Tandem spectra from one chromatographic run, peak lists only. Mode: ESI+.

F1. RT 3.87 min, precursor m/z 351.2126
{91.058, 9},{137.057, 11},{172.035, 4},{209.110, 7},{249.146, 6},{274.141, 10},{277.209, 7},{285.161, 11},{291.187, 7},{333.208, 12},{334.154, 5},{335.168, 11},{349.199, 17},{351.209, 100}

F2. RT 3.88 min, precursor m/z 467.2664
{97.100, 16},{121.041, 24},{139.053, 15},{154.095, 13},{168.072, 9},{184.071, 16},{211.100, 12},{235.130, 10},{237.143, 13},{249.109, 12},{265.135, 17},{267.151, 11},{272.188, 13},{285.071, 10},{286.054, 19},{287.047, 16},{287.162, 9},{335.241, 9},{356.325, 18},{391.191, 17},{430.287, 14},{432.286, 12},{449.263, 11},{450.253, 13},{465.180, 14},{465.219, 21},{465.257, 49},{467.270, 100}

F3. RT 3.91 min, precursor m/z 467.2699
{121.041, 6},{139.049, 5},{172.093, 6},{178.079, 5},{184.076, 10},{243.095, 10},{251.157, 8},{256.122, 6},{259.089, 5},{263.121, 8},{283.149, 8},{291.154, 7},{294.141, 5},{299.085, 9},{308.152, 8},{309.146, 5},{310.158, 4},{313.107, 9},{323.142, 9},{412.283, 13},{420.192, 4},{421.205, 9},{435.116, 11},{449.261, 11},{450.263, 6},{464.276, 10},{465.257, 22},{467.273, 100}

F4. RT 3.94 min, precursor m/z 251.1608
{115.078, 4},{133.067, 13},{233.142, 8},{249.149, 8},{251.159, 100}

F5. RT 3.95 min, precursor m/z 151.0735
{89.058, 23},{107.082, 31},{108.089, 22},{151.075, 100}

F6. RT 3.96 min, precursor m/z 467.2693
{139.050, 15},{153.124, 10},{156.073, 16},{165.088, 7},{201.211, 18},{207.108, 12},{229.115, 19},{243.164, 20},{249.143, 22},{251.116, 8},{251.170, 4},{281.174, 10},{288.169, 13},{294.155, 12},{305.161, 13},{337.206, 10},{365.191, 9},{366.229, 17},{367.180, 16},{391.211, 14},{396.150, 12},{431.244, 18},{437.125, 9},{439.435, 3},{451.217, 11},{465.240, 46},{465.270, 32},{467.271, 100}

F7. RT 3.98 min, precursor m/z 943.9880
{181.041, 53},{211.094, 41},{226.162, 39},{251.180, 72},{263.154, 74},{266.086, 83},{273.145, 43},{279.139, 86},{305.126, 61},{316.119, 43},{317.174, 51},{337.244, 59},{365.145, 57},{399.138, 56},{416.143, 55},{442.296, 80},{450.243, 75},{453.103, 59},{465.092, 52},{468.287, 48},{473.221, 49},{506.188, 41},{511.220, 100},{533.298, 61},{565.976, 60},{619.038, 83},{711.119, 46},{777.275, 53}

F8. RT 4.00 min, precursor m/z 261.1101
{97.030, 15},{198.191, 10},{259.114, 7},{259.236, 6},{261.113, 100}

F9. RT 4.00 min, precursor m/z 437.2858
{86.101, 20},{123.046, 16},{179.085, 13},{205.118, 12},{209.087, 15},{209.193, 9},{237.114, 9},{268.075, 9},{278.150, 15},{282.132, 8},{285.219, 15},{293.130, 13},{296.163, 13},{299.196, 9},{322.204, 9},{346.210, 19},{352.984, 17},{353.174, 11},{373.177, 9},{378.207, 13},{379.192, 12},{394.130, 10},{400.277, 8},{418.227, 9},{419.290, 9},{435.146, 9},{435.269, 57},{437.284, 100}

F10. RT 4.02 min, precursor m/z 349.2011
{85.098, 54},{128.058, 36},{171.115, 50},{193.111, 73},{223.144, 44},{265.217, 70},{288.205, 68},{288.980, 75},{292.204, 36},{303.189, 58},{309.191, 65},{327.167, 100},{329.204, 86},{347.229, 49},{347.307, 49}

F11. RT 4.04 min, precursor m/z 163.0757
{91.056, 12},{105.031, 13},{131.051, 13},{163.077, 100}

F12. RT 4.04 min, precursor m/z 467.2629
{102.063, 14},{138.027, 8},{157.076, 10},{164.079, 11},{165.023, 8},{165.055, 12},{165.089, 12},{177.107, 9},{233.119, 10},{246.138, 14},{251.126, 10},{252.135, 11},{263.124, 10},{293.125, 26},{309.176, 12},{349.204, 11},{371.186, 13},{387.250, 9},{396.243, 12},{404.218, 10},{407.152, 11},{409.220, 9},{423.268, 12},{429.244, 9},{449.258, 34},{464.282, 14},{465.252, 29},{467.267, 100}

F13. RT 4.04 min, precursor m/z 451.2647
{163.148, 12},{187.072, 13},{209.069, 9},{218.159, 11},{227.124, 15},{247.142, 8},{249.147, 11},{259.113, 9},{293.137, 16},{299.219, 9},{307.145, 15},{313.211, 9},{328.203, 16},{333.140, 14},{335.183, 47},{336.191, 18},{351.211, 9},{355.178, 11},{377.187, 11},{380.122, 11},{394.215, 9},{400.207, 11},{414.150, 14},{431.293, 11},{433.250, 14},{448.294, 25},{449.242, 15},{451.264, 100}

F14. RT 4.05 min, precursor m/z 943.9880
{83.044, 12},{149.060, 11},{167.105, 11},{169.096, 9},{183.060, 9},{201.126, 7},{209.082, 9},{225.061, 10},{231.076, 7},{277.109, 9},{357.122, 9},{359.032, 8},{377.241, 5},{387.154, 8},{403.124, 9},{418.147, 9},{451.266, 7},{528.070, 5},{561.171, 8},{563.345, 9},{605.341, 7},{718.298, 9},{725.264, 11},{759.487, 6},{763.233, 10},{796.460, 11},{940.337, 6},{943.987, 100}

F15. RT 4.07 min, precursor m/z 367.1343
{139.047, 7},{185.129, 11},{191.102, 9},{193.129, 17},{194.801, 4},{202.100, 11},{253.105, 8},{276.079, 9},{282.135, 8},{285.158, 11},{307.210, 6},{309.267, 2},{312.154, 8},{323.117, 6},{327.384, 3},{349.208, 12},{350.183, 6},{365.146, 26},{365.188, 19},{365.234, 11},{365.266, 8},{367.134, 100}

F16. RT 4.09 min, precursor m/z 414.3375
{109.103, 6},{121.061, 5},{135.083, 3},{154.166, 5},{181.043, 6},{199.173, 7},{205.087, 2},{206.084, 3},{208.067, 6},{257.246, 6},{262.117, 5},{276.933, 7},{292.127, 7},{297.146, 9},{303.126, 4},{315.226, 4},{339.135, 6},{384.157, 3},{392.172, 6},{395.230, 1},{412.154, 2},{412.224, 2},{414.334, 100}

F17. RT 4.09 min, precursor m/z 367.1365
{117.083, 23},{161.061, 29},{167.065, 10},{198.023, 28},{211.129, 9},{298.188, 11},{307.161, 32},{325.210, 21},{326.992, 11},{365.062, 40},{365.189, 72},{365.229, 21},{367.139, 100}

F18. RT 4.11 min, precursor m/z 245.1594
{88.078, 100},{97.065, 35},{109.066, 49},{117.054, 78},{181.082, 57},{181.157, 46},{215.019, 35},{217.158, 46},{218.147, 53},{234.038, 54}

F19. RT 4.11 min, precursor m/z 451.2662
{139.058, 14},{173.130, 12},{175.115, 9},{195.134, 8},{233.077, 14},{247.123, 14},{251.124, 7},{261.115, 14},{291.160, 11},{295.190, 10},{309.171, 21},{310.174, 10},{331.182, 8},{335.181, 18},{336.172, 5},{350.192, 8},{356.262, 10},{373.114, 9},{375.175, 9},{392.211, 10},{417.277, 17},{432.165, 12},{434.297, 8},{435.273, 5},{449.216, 15},{449.249, 23},{449.300, 23},{451.267, 100}

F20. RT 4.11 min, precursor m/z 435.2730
{125.095, 8},{141.039, 22},{171.108, 15},{176.110, 14},{207.058, 22},{222.073, 11},{231.127, 9},{244.123, 11},{261.115, 14},{262.018, 14},{305.031, 7},{321.157, 11},{329.165, 9},{336.204, 10},{349.142, 15},{353.224, 9},{363.166, 10},{369.255, 8},{377.239, 13},{384.269, 9},{391.235, 22},{395.081, 16},{401.241, 17},{417.266, 21},{418.293, 13},{433.208, 8},{433.263, 42},{435.268, 100}

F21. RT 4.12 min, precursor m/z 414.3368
{91.054, 76},{137.044, 55},{147.045, 57},{179.103, 60},{181.044, 41},{183.103, 55},{191.094, 15},{194.060, 44},{207.093, 48},{221.144, 18},{303.136, 28},{317.080, 100},{330.100, 57},{332.997, 32},{345.083, 44},{354.658, 57},{368.134, 15},{375.081, 39},{394.296, 23},{401.213, 32},{412.204, 44}

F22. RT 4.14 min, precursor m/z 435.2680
{102.052, 4},{137.055, 15},{151.117, 16},{155.073, 13},{175.067, 10},{203.100, 9},{208.074, 18},{235.095, 8},{241.192, 13},{248.109, 11},{258.189, 7},{264.091, 12},{267.189, 11},{283.180, 11},{299.124, 13},{331.112, 11},{335.186, 20},{370.276, 11},{371.198, 11},{377.186, 11},{389.200, 9},{416.233, 9},{416.262, 7},{417.261, 11},{419.222, 7},{419.270, 13},{433.241, 22},{435.266, 100}

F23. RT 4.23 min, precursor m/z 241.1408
{96.089, 10},{106.949, 9},{143.112, 3},{186.961, 7},{222.117, 11},{223.203, 6},{241.139, 100}

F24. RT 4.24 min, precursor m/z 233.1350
{147.009, 12},{190.073, 5},{215.115, 5},{216.127, 12},{227.976, 8},{233.132, 100}

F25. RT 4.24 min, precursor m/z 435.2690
{133.082, 15},{163.031, 16},{183.067, 6},{190.061, 17},{201.039, 29},{203.069, 27},{217.129, 15},{235.097, 30},{251.121, 15},{252.160, 21},{258.169, 20},{307.066, 14},{309.154, 14},{322.891, 17},{333.139, 20},{357.162, 16},{377.150, 7},{415.217, 11},{419.249, 16},{420.265, 19},{433.262, 39},{435.272, 100}

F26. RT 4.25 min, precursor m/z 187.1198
{95.016, 11},{163.120, 15},{181.120, 3},{181.951, 5},{187.124, 100}

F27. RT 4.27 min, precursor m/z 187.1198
{126.990, 7},{131.978, 3},{163.114, 9},{164.122, 6},{169.125, 4},{170.140, 6},{187.118, 100}

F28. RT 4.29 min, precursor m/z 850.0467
{96.050, 4},{105.087, 3},{147.115, 3},{207.061, 3},{211.086, 4},{255.101, 3},{278.202, 4},{289.958, 3},{299.934, 3},{319.929, 5},{320.921, 3},{346.974, 3},{389.986, 3},{398.143, 3},{417.159, 4},{421.262, 3},{455.233, 3},{537.359, 4},{544.962, 5},{563.962, 7},{583.971, 4},{655.969, 3},{675.982, 9},{676.988, 6},{695.969, 4},{808.000, 100},{809.014, 14},{850.051, 31}

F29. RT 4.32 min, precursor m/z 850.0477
{101.059, 5},{123.043, 7},{175.995, 12},{227.929, 7},{237.949, 6},{245.950, 10},{250.916, 5},{282.115, 5},{291.019, 6},{293.197, 6},{295.940, 6},{297.127, 5},{319.940, 9},{325.072, 6},{328.975, 5},{337.133, 5},{358.943, 5},{443.070, 5},{449.967, 5},{451.951, 11},{545.280, 6},{563.973, 6},{595.251, 6},{655.948, 10},{675.960, 6},{695.983, 7},{808.014, 100},{809.000, 16}

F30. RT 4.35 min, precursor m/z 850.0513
{161.064, 5},{166.030, 5},{175.984, 4},{207.066, 4},{215.077, 7},{236.968, 4},{248.913, 5},{299.924, 5},{320.917, 4},{343.188, 4},{344.190, 4},{388.988, 4},{391.228, 3},{393.171, 3},{451.961, 6},{493.225, 3},{551.988, 4},{635.973, 4},{655.975, 4},{663.393, 4},{675.995, 13},{676.987, 5},{693.998, 7},{807.916, 4},{808.000, 100},{809.008, 18},{831.292, 4},{850.051, 34}

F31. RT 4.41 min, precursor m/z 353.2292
{97.062, 12},{131.083, 9},{145.107, 9},{165.133, 9},{166.159, 13},{178.164, 11},{187.112, 17},{207.162, 13},{209.047, 14},{221.121, 5},{248.099, 10},{253.137, 5},{275.163, 7},{278.233, 11},{311.176, 10},{334.272, 7},{349.023, 5},{350.200, 9},{351.222, 11},{353.225, 100}

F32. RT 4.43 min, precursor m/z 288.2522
{137.100, 10},{171.135, 10},{211.093, 18},{222.219, 7},{228.239, 14},{234.214, 10},{235.203, 26},{240.221, 14},{252.229, 100},{253.231, 25},{254.808, 5},{255.177, 3},{266.084, 13},{269.145, 11},{269.210, 15},{270.241, 65},{271.232, 15},{272.164, 12}

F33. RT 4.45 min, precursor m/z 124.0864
{123.119, 10},{123.965, 12},{124.038, 19},{124.086, 100}

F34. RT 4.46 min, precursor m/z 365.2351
{97.101, 3},{109.102, 2},{121.099, 5},{127.072, 2},{150.098, 3},{175.130, 2},{179.147, 3},{192.185, 2},{201.161, 2},{214.913, 2},{240.234, 2},{245.189, 4},{250.155, 2},{272.017, 2},{273.191, 64},{274.193, 14},{275.180, 3},{291.197, 9},{322.162, 2},{347.225, 100},{348.229, 23},{349.218, 8},{363.244, 6},{365.233, 13}

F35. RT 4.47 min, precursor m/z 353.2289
{109.029, 9},{124.087, 6},{149.132, 7},{218.865, 4},{223.126, 8},{261.129, 8},{317.091, 7},{351.119, 6},{351.156, 3},{351.210, 12},{351.241, 6},{353.227, 100}

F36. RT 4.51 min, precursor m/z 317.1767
{83.085, 19},{147.067, 13},{149.052, 17},{161.131, 24},{171.135, 19},{172.073, 17},{193.082, 31},{195.206, 17},{219.063, 10},{223.210, 18},{227.119, 17},{265.135, 20},{271.169, 24},{275.119, 7},{277.131, 17},{277.177, 30},{295.080, 15},{299.162, 100},{299.217, 17},{300.165, 27},{306.081, 22},{309.214, 18},{317.178, 71}

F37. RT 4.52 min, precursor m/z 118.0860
{117.066, 12},{118.053, 3},{118.087, 100},{118.510, 4}

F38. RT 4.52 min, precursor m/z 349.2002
{172.131, 16},{247.131, 5},{301.208, 7},{309.077, 13},{315.116, 8},{327.179, 17},{331.182, 16},{341.159, 15},{347.268, 14},{349.196, 100}

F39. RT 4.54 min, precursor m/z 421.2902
{141.053, 44},{171.136, 40},{191.107, 43},{211.095, 34},{217.162, 22},{235.124, 27},{239.088, 36},{258.187, 28},{265.115, 37},{277.176, 12},{306.181, 31},{330.267, 25},{331.111, 31},{331.218, 21},{343.153, 30},{347.189, 43},{374.235, 35},{377.270, 29},{403.236, 36},{403.284, 100},{419.162, 13},{419.244, 81},{419.276, 26},{419.302, 35}

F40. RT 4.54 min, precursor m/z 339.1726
{109.099, 20},{153.067, 34},{238.217, 83},{274.235, 86},{290.232, 97},{301.280, 64},{316.905, 68},{320.290, 69},{321.214, 85},{321.382, 49},{337.087, 73},{337.109, 92},{337.178, 100},{337.275, 59}

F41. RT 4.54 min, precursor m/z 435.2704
{95.049, 15},{101.060, 11},{145.109, 14},{163.112, 12},{172.061, 11},{183.108, 15},{193.190, 15},{205.128, 11},{224.981, 16},{229.142, 19},{237.141, 11},{248.126, 12},{256.158, 15},{276.132, 14},{283.007, 13},{300.200, 16},{319.146, 13},{319.673, 17},{339.180, 13},{350.170, 10},{357.158, 11},{393.207, 10},{399.198, 13},{415.216, 10},{418.273, 13},{432.345, 17},{433.260, 66},{435.267, 100}

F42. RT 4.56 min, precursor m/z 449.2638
{119.052, 74},{133.092, 100},{139.050, 59},{157.079, 99},{181.054, 42},{197.119, 83},{233.114, 64},{241.136, 72},{277.181, 58},{279.160, 53},{321.802, 22},{329.178, 45},{333.193, 83},{339.233, 46},{366.179, 51},{379.174, 80},{384.149, 53},{384.214, 43},{413.249, 46},{415.315, 46},{428.264, 29},{431.237, 69},{432.262, 51},{433.292, 41},{434.168, 34},{447.190, 58},{447.236, 69},{447.292, 97}

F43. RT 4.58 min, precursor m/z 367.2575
{166.095, 11},{172.135, 12},{210.116, 9},{212.135, 2},{230.198, 6},{236.169, 7},{261.149, 4},{265.110, 6},{279.152, 7},{285.175, 5},{299.146, 6},{302.150, 7},{306.145, 4},{315.192, 4},{331.300, 7},{343.178, 7},{347.203, 7},{347.229, 8},{348.254, 5},{348.278, 3},{349.254, 11},{365.144, 12},{367.262, 100}

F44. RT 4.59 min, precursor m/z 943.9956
{95.047, 15},{111.081, 15},{152.075, 9},{164.942, 13},{207.065, 14},{270.125, 14},{295.087, 9},{305.102, 10},{314.143, 11},{328.109, 10},{337.177, 20},{361.189, 9},{376.043, 9},{395.165, 12},{406.179, 9},{417.277, 10},{460.254, 8},{511.086, 11},{525.252, 7},{576.969, 7},{623.271, 13},{629.283, 8},{693.326, 9},{698.877, 15},{833.217, 11},{940.508, 7},{942.253, 10},{943.993, 100}

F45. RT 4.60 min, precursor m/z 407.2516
{110.102, 83},{123.039, 71},{141.134, 63},{173.093, 52},{205.118, 79},{212.050, 19},{216.177, 67},{250.148, 28},{252.197, 52},{299.109, 100},{328.079, 42},{367.157, 63},{373.276, 49},{383.221, 15},{389.328, 65},{405.237, 99}

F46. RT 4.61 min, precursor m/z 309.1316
{125.060, 13},{155.042, 20},{163.120, 18},{179.157, 12},{235.070, 10},{251.244, 14},{263.203, 11},{275.208, 11},{279.039, 18},{292.192, 13},{307.227, 13},{309.129, 100}

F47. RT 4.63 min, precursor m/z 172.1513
{100.072, 9},{104.069, 14},{107.087, 15},{114.092, 39},{126.092, 15},{128.107, 100},{129.112, 2},{130.114, 19},{141.116, 18},{142.124, 56},{156.140, 19},{163.094, 2},{168.140, 43},{170.155, 13},{172.151, 11}

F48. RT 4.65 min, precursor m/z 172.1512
{114.092, 5},{128.109, 100},{142.125, 79},{154.123, 50},{156.140, 28},{168.138, 18},{170.152, 15},{172.149, 48}

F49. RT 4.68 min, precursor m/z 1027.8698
{240.233, 100},{241.235, 21},{299.300, 2},{343.297, 47},{344.300, 15},{685.589, 54},{686.591, 26},{687.586, 6}

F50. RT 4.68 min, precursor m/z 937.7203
{240.234, 100},{241.237, 14},{242.238, 3},{343.299, 42},{344.306, 8},{685.593, 28},{686.589, 12},{687.591, 5}

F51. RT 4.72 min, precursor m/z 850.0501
{236.955, 3},{245.934, 4},{246.914, 2},{248.918, 3},{299.926, 3},{319.930, 3},{359.946, 3},{411.938, 3},{431.944, 3},{451.954, 2},{471.963, 5},{543.954, 6},{563.958, 3},{583.960, 3},{655.968, 4},{675.978, 13},{676.976, 4},{695.987, 4},{807.999, 100},{809.008, 15},{809.999, 3},{850.043, 46}

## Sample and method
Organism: Homo sapiens
MS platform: maXis
Preparation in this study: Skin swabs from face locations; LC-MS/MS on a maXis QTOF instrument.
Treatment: Colgate facial cleanser
Time: day 14, 4 hours after use
Material: facial skin swab
Title: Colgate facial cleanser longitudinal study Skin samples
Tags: Facial cleanser, skin, temporal
Accession: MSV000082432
